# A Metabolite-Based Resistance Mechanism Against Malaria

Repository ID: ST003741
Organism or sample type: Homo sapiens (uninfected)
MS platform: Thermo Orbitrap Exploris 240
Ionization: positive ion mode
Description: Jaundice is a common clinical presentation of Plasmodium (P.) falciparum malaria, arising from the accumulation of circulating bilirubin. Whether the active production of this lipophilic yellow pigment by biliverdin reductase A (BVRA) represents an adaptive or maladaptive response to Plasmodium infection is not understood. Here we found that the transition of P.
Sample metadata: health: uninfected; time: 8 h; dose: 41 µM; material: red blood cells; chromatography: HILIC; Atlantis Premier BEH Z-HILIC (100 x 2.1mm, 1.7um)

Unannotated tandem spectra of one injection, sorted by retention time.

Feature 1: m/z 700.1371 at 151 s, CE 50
89.9658  934
92.9216  874
154.8769  999
484.3962  941

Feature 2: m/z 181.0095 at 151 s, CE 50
45.0447  999
83.0107  290
97.1286  334
181.0094  399

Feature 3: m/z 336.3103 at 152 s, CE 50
53.6596  921
67.3442  879
71.2855  824
80.5469  806
91.6690  817
96.1826  999
104.1741  815
121.1005  857

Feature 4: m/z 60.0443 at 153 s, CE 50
42.0337  11
43.0178  367
60.0443  999

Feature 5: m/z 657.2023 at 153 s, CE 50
70.9510  864
203.8889  869
290.2260  999
407.7917  918
429.2735  740

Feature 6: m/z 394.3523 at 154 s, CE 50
89.0229  999
149.8921  863

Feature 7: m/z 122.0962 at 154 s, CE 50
40.5851  50
43.1308  52
44.8257  49
58.7545  52
106.1959  68
122.0962  999

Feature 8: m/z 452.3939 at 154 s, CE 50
89.0598  999
100.4471  983
114.6217  895

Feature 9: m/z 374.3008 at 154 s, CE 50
52.5842  856
53.3043  820
62.7529  878
66.0897  879
94.4816  859
94.6220  896
185.6668  999
294.5951  928

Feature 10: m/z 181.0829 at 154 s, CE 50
45.0446  999
56.0832  220
90.9693  213
120.9706  218

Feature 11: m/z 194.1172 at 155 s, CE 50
44.1303  172
58.0652  372
60.8422  157
72.7099  193
109.6501  174
135.0442  999
194.1180  646

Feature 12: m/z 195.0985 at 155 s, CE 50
45.0335  999
89.0594  462
133.1294  102

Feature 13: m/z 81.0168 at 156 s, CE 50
42.1293  106
51.7745  125
52.7328  126
65.9934  280
81.0170  999

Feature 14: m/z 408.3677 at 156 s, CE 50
62.8750  999
150.1232  952
181.8760  930
202.0377  977

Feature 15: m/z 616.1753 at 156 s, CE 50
456.1043  10
467.0968  21
468.1018  52
469.1096  20
470.1190  14
471.1272  17
481.1093  23
482.1177  91
483.1256  150
484.1337  20
485.1382  8
496.1350  42
497.1418  466
498.1494  768
542.1400  10
543.1493  14
557.1625  804
616.1754  999

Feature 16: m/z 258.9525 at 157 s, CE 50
82.6069  341
118.2294  340
124.5905  298
128.6479  290
167.0733  999

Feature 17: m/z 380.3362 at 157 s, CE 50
50.8876  909
54.6050  787
59.2354  895
62.2929  865
64.2474  999
80.3953  846
94.3320  991
268.2733  853
276.5611  888
300.3023  910
310.0399  787

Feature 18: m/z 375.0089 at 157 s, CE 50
60.9495  526
78.5452  505
94.5955  636
329.0060  999

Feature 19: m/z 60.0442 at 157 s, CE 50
42.0337  12
43.0178  357
60.0443  999

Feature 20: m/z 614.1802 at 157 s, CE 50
89.0600  54
374.8338  62
481.1312  180
494.1331  87
495.1446  517
496.1542  832
555.1675  982
592.3528  69
614.1797  999

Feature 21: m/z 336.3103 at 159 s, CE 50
57.2056  999
57.8162  982

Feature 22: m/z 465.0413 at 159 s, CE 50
68.5905  483
125.2419  602
160.5108  510
329.0002  999
360.1840  553
371.4961  470

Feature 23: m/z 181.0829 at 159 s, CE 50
45.0446  999
111.8411  155
130.9425  174
160.3285  150

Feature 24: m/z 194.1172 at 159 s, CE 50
58.0651  259
95.1159  222
115.8466  190
135.0441  999
194.1178  352

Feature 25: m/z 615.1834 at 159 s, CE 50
347.9833  132
482.1371  185
495.1479  187
496.1520  567
497.1546  999
498.1505  186
556.1696  963
557.1691  168
615.1827  963

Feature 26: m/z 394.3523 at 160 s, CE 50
59.4620  873
65.2471  920
93.2914  959
95.5949  999

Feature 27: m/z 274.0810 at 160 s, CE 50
137.0460  999
138.0493  783
237.0087  270

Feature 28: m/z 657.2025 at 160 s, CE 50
87.0250  802
110.9460  807
127.8506  999
159.0110  770
221.1172  924
560.5478  858

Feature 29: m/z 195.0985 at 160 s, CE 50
45.0334  999
48.5782  95
54.1444  93
56.7603  85
89.0596  402
94.6437  95
96.1752  84
175.4236  86

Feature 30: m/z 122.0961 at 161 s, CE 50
48.2938  69
57.7680  56
61.9651  63
122.0963  999

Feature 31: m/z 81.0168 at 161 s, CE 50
56.0707  134
63.0067  156
65.9936  231
69.0075  104
81.0169  999

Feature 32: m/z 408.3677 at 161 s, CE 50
61.8391  905
96.8041  999
366.3161  922

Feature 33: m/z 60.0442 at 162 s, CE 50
42.0338  17
43.0178  354
60.0443  999

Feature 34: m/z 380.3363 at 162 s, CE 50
55.2812  837
55.4568  893
55.8458  858
61.8724  999
73.1831  880
86.2500  831
89.0595  998
91.6303  997
103.1526  961
247.3237  852
273.8868  867

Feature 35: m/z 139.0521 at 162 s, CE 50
92.1104  53
121.0402  132
139.0508  999

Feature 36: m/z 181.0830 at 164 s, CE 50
45.0447  999
55.3655  217
58.1160  219
66.4199  206
113.2931  197

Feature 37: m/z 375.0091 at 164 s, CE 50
68.7673  757
71.1256  854
88.7060  898
103.5164  999
239.4347  885

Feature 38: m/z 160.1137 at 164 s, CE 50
86.0966  385
116.1072  294
140.9071  300
160.1138  999

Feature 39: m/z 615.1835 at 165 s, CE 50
163.1784  189
181.1389  161
372.4170  174
385.1670  154
496.1571  848
497.1575  928
556.1716  867
557.1631  255
615.1816  999

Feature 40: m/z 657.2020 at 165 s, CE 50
78.7872  802
117.3862  999
119.5069  903
190.9735  973

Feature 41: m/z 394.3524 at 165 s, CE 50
54.7674  877
56.0052  805
86.1540  754
121.3222  859
134.0965  999
201.9154  962

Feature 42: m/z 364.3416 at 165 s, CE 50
61.8730  999
74.5492  867
104.8458  774
124.3442  800

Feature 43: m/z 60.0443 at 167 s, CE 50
42.0337  13
43.0178  373
60.0443  999

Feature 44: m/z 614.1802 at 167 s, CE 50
345.1405  54
466.1076  65
480.1230  111
481.1308  146
495.1465  600
496.0699  102
496.1537  724
555.1671  732
614.1802  999

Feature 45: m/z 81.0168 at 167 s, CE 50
56.2113  109
63.0067  145
65.9936  278
81.0168  999

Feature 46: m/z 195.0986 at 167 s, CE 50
45.0334  999
62.0606  109
89.0600  320
171.9908  115

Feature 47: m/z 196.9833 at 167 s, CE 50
52.4400  993
58.6432  916
104.1496  945
148.3534  999

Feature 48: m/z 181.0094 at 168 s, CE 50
45.0447  999
49.9040  489
79.4125  482
80.7783  396
158.5085  431
175.0078  462

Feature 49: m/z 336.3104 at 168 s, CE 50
57.3352  818
59.3818  805
60.5031  806
69.5269  986
75.9671  999
85.4697  810

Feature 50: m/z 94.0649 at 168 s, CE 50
53.0383  11
94.0650  999

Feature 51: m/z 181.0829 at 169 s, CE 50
45.0447  999
47.7643  457
48.6301  413
48.8393  409
62.4217  423
65.3339  445
83.6296  401
133.0911  535

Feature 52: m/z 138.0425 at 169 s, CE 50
55.9344  310
80.0871  227
95.0433  515
97.0179  269
110.0351  282
111.0387  678
114.9719  254
120.0387  999

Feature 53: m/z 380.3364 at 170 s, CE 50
50.7226  855
55.3677  803
99.0339  904
172.1847  999
176.2516  950

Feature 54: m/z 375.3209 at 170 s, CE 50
113.9049  854
146.3546  770
233.3575  935
277.9426  799
315.6409  999
369.2217  819

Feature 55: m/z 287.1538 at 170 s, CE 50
81.0493  171
97.0052  338
99.0802  185
110.1339  157
177.0674  999
180.0811  628
181.0895  162

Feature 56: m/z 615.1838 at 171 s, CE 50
112.9216  136
124.9151  129
482.1307  158
495.1483  176
496.1530  431
497.1567  902
498.1506  220
556.1712  999
557.1672  173
615.1852  969

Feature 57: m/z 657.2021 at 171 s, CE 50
126.1815  979
133.5973  935
144.7445  896
556.7578  999

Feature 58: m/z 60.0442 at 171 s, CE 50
42.0337  13
43.0178  324
60.0443  999

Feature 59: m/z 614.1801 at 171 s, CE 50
195.8159  43
247.0770  49
292.2519  52
330.8770  47
466.1111  56
480.1235  71
481.1296  189
495.1442  433
496.1532  784
555.1672  856
574.8640  48
614.1798  999

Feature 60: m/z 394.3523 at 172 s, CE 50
150.8482  430
319.1735  447
332.2733  534
394.3464  999

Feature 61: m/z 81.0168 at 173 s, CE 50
54.0338  155
57.9931  137
65.9937  169
78.9283  129
81.0168  999

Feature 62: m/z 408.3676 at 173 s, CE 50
59.6114  739
76.3779  882
80.1054  726
93.6063  767
124.5936  753
125.0569  841
165.7239  760
176.2889  999
192.5534  820
389.1428  819

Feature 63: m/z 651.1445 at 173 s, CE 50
117.9474  132
160.0334  149
467.0935  190
482.1149  352
483.1253  207
497.1429  592
498.1513  364
557.1660  400
615.1665  999
616.1838  208
651.1490  185

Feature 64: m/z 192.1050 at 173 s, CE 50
63.8933  364
85.0736  351
110.0193  335
133.0317  999

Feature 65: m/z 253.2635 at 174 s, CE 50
85.0757  292
95.0879  242
97.9855  225
253.2648  999

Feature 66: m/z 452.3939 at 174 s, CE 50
88.8787  345
89.0599  999
225.2346  332
327.2587  302

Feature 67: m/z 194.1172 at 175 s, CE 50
58.0650  192
107.0495  243
135.0440  999
168.8719  147
194.1181  329

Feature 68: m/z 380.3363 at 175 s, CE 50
84.5332  999
188.2926  853
254.2202  773

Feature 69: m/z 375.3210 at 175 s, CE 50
77.7102  962
87.3329  810
111.7842  874
185.6412  856
274.6701  999
300.8418  959

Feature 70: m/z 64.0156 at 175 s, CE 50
41.6362  999
42.9388  784
43.6348  811

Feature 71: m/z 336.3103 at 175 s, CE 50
58.2604  899
102.3601  814
122.5323  999

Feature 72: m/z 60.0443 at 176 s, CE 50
42.0338  12
43.0178  307
60.0443  999

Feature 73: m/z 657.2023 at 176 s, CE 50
448.8303  999
473.9347  926

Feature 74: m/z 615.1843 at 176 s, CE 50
73.1075  140
76.9700  128
105.1161  124
314.7924  125
350.1141  137
430.1304  131
482.1312  170
496.1520  519
497.1539  706
498.1487  213
539.2384  125
556.1718  759
615.1817  999
